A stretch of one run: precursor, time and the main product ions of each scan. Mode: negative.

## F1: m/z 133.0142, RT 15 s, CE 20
115.003, 100%

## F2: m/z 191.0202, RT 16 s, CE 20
111.014, 100%

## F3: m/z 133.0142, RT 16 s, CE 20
115.013, 100%

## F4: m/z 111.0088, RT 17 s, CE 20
111.007, 100%

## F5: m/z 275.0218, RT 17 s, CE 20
176.046, 7%
159.008, 14%
158.011, 6%
126.965, 9%
115.127, 8%
115.004, 100%
114.991, 20%

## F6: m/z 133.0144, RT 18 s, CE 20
115.007, 100%

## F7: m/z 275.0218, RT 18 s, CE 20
185.031, 31%
166.961, 35%
158.017, 45%
115.004, 100%
110.961, 31%

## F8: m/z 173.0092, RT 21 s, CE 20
157.064, 100%

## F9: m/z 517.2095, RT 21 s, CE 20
472.228, 100%
429.641, 81%
125.026, 86%
111.038, 78%

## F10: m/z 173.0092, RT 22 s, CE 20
145.002, 100%

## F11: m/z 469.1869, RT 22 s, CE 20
469.181, 97%
371.174, 51%
325.172, 53%
319.168, 100%
285.167, 59%
271.130, 49%
249.086, 45%
229.116, 62%
207.108, 60%
199.107, 63%
175.112, 77%
149.063, 51%
135.086, 47%
101.024, 60%

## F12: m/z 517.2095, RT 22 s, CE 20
484.652, 38%
476.974, 40%
375.153, 71%
336.340, 38%
333.160, 100%
293.325, 48%

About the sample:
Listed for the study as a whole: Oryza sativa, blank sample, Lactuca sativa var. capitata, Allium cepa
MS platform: Waters Xevo G2 Q-Tof
Sample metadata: tissue: fruit storage parenchyma(fruit flesh), septum; biomaterial provider: Hoshi University; organism: Citrus sphaerocarpa
Project: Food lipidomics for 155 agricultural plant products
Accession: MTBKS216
